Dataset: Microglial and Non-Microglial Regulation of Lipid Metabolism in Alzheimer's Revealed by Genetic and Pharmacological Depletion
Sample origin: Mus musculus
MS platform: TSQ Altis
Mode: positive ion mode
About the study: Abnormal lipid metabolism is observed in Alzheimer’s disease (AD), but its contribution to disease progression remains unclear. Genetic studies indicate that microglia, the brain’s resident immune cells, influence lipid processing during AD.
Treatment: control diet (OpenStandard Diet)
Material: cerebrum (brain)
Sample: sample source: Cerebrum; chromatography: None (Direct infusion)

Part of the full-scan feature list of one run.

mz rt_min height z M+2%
960.6 5.76 1.9e5 - -
990.9 5.76 1.9e5 - -
919.2 5.76 1.6e5 - -
607.7 5.77 2.2e5 - -
926.7 5.77 2.1e5 - -
707.7 5.77 2.0e5 - -
644.0 5.77 2.0e5 - -
605.0 5.77 2.0e5 - -
959.5 5.77 1.9e5 - -
965.0 5.77 1.7e5 - -
932.1 5.77 1.6e5 - -
657.6 5.78 2.0e5 - -
979.3 5.78 1.9e5 - -
678.7 5.78 1.8e5 - -
913.2 5.80 2.1e5 - -
977.5 5.80 2.1e5 - -
630.8 5.80 1.9e5 - -
963.1 5.80 1.9e5 - -
966.9 5.80 1.7e5 - -
658.8 5.80 1.6e5 - -
891.2 5.80 1.6e5 - -
640.9 5.81 2.0e5 - -
612.2 5.81 2.0e5 - -
922.2 5.81 2.0e5 - -
984.8 5.81 1.8e5 - -
993.8 5.81 1.6e5 - -
989.8 5.82 2.0e5 - -
894.1 5.82 1.9e5 - -
613.7 5.82 1.9e5 - -
657.0 5.82 1.9e5 - -
666.1 5.84 1.8e5 - -
994.8 5.84 1.8e5 - -
973.3 5.84 1.6e5 - -
987.9 5.84 1.6e5 - -
958.2 5.85 2.0e5 - -
989.3 5.85 1.6e5 - -
992.1 5.85 1.5e5 - -
664.4 5.86 2.2e5 - -
733.2 5.86 2.1e5 - -
954.5 5.86 2.1e5 - -
982.7 5.86 2.1e5 - -
604.6 5.86 1.9e5 - -
703.7 5.86 1.8e5 - -
659.6 5.86 1.7e5 - -
656.1 5.86 1.5e5 - -
907.7 5.88 2.1e5 - -
909.9 5.88 1.9e5 - -
606.6 5.88 1.9e5 - -
974.5 5.88 1.8e5 - -
934.0 5.88 1.4e5 - -
947.0 5.89 2.0e5 - -
929.2 5.89 1.9e5 - -
924.8 5.89 1.8e5 - -
641.7 5.89 1.8e5 - -
875.8 5.89 1.6e5 - -
661.9 5.89 1.4e5 - -
943.3 5.91 2.0e5 - -
927.6 5.91 1.9e5 - -
616.3 5.91 1.8e5 - -
961.7 5.91 1.8e5 - -
955.3 5.91 1.8e5 - -
613.9 5.91 1.5e5 - -
891.2 5.92 1.9e5 - -
925.5 5.92 1.9e5 - -
965.3 5.92 1.8e5 - -
918.7 5.92 1.8e5 - -
943.6 5.93 2.2e5 - -
967.5 5.93 2.0e5 - -
630.0 5.93 2.0e5 - -
942.2 5.93 1.8e5 - -
915.7 5.95 2.1e5 - -
656.5 5.95 2.1e5 - -
959.0 5.95 2.0e5 - -
620.5 5.95 1.7e5 - -
716.2 5.96 2.2e5 - -
891.7 5.96 2.1e5 - -
980.7 5.96 2.0e5 - -
938.8 5.97 2.2e5 - -
614.6 5.97 1.9e5 - -
931.1 5.97 1.8e5 - -
968.3 5.99 1.9e5 - -
954.1 5.99 1.8e5 - -
993.4 5.99 1.7e5 - -
658.0 6.00 2.0e5 - -
902.2 6.00 1.9e5 - -
945.5 6.01 2.0e5 - -
928.1 6.01 1.8e5 - -
973.9 6.01 1.7e5 - -
963.2 6.01 1.6e5 - -
961.9 6.01 1.6e5 - -
616.6 6.01 1.5e5 - -
671.4 6.03 2.0e5 - -
920.3 6.03 1.9e5 - -
990.0 6.03 1.9e5 - -
979.2 6.03 1.3e5 - -
866.4 6.04 2.2e5 - -
901.5 6.04 2.1e5 - -
655.9 6.04 1.9e5 - -
607.6 6.05 1.7e5 - -
629.0 6.07 2.2e5 - -
685.6 6.07 2.2e5 - -
662.2 6.07 2.0e5 - -
981.4 6.07 2.0e5 - -
913.0 6.07 1.9e5 - -
965.8 6.07 1.9e5 - -
658.3 6.07 1.8e5 - -
975.5 6.07 1.7e5 - -
608.5 6.07 1.6e5 - -
650.3 6.07 1.6e5 - -
619.7 6.07 1.3e5 - -
667.0 6.08 2.1e5 - -
642.5 6.08 2.0e5 - -
973.1 6.08 1.8e5 - -
996.5 6.08 1.8e5 - -
977.9 6.08 1.6e5 - -
857.1 6.09 2.0e5 - -
997.8 6.09 1.9e5 1 -
972.1 6.09 1.8e5 - -
926.5 6.09 1.7e5 - -
937.9 6.09 1.7e5 - -
962.4 6.09 1.7e5 - -
924.8 6.09 1.6e5 1 -
640.1 6.11 1.9e5 - -
927.2 6.11 1.3e5 - -
626.5 6.12 2.2e5 - -
957.6 6.12 2.0e5 - -
987.8 6.12 1.9e5 - -
940.0 6.12 1.7e5 - -
642.1 6.12 1.6e5 - -
950.8 6.13 2.1e5 1 -
686.1 6.13 2.0e5 - -
953.1 6.13 1.8e5 - -
982.0 6.13 1.8e5 - -
995.3 6.13 1.7e5 - -
965.3 6.13 1.6e5 - -
955.9 6.13 1.5e5 - -
983.4 6.15 2.2e5 - -
611.0 6.15 2.1e5 - -
661.5 6.15 2.1e5 - -
923.0 6.15 2.1e5 - -
873.3 6.15 2.0e5 - -
729.2 6.15 2.0e5 - -
998.4 6.15 1.9e5 - -
945.5 6.15 1.9e5 - -
626.1 6.15 1.8e5 - -
644.6 6.15 1.7e5 - -
660.5 6.16 2.0e5 - -
992.8 6.16 1.8e5 - -
929.8 6.16 1.7e5 - -
827.8 6.17 2.1e5 - -
985.8 6.17 2.0e5 - -
685.3 6.17 2.0e5 - -
991.4 6.17 1.7e5 - -
961.2 6.17 1.7e5 - -
957.0 6.17 1.6e5 - -
897.0 6.19 2.1e5 - -
996.2 6.19 2.0e5 - -
988.3 6.19 1.9e5 1 -
902.9 6.19 1.8e5 - -
990.6 6.20 2.0e5 1 -
665.1 6.20 2.0e5 - -
880.1 6.20 1.9e5 - -
994.9 6.20 1.8e5 - -
704.0 6.21 2.1e5 - -
926.3 6.21 1.9e5 - -
603.7 6.21 1.8e5 - -
917.6 6.21 1.8e5 - -
936.1 6.21 1.7e5 - -
608.0 6.21 1.4e5 - -
918.9 6.21 1.1e5 - -
630.3 6.23 2.1e5 - -
600.9 6.23 2.1e5 - -
936.5 6.23 2.1e5 - -
676.8 6.23 2.1e5 - -
978.5 6.23 1.9e5 - -
950.3 6.23 1.9e5 - -
977.5 6.23 1.8e5 - -
928.2 6.24 2.0e5 1 -
905.7 6.24 2.0e5 - -
968.4 6.24 1.8e5 - -
980.7 6.24 1.8e5 - -
962.8 6.24 1.7e5 - -
875.9 6.24 1.3e5 - -
987.3 6.25 1.9e5 - -
927.0 6.25 1.7e5 - -
602.3 6.25 1.6e5 - -
652.0 6.27 2.1e5 - -
939.2 6.27 2.0e5 - -
610.3 6.27 1.9e5 - -
960.6 6.28 1.9e5 - -
643.3 6.28 1.9e5 - -
918.2 6.28 1.8e5 - -
891.1 6.29 2.0e5 - -
931.9 6.29 1.8e5 - -
974.8 6.29 1.8e5 - -
995.6 6.29 1.7e5 - -
954.2 6.29 1.7e5 - -
606.2 6.29 1.7e5 - -
945.2 6.31 1.8e5 - -
903.5 6.32 2.0e5 - -
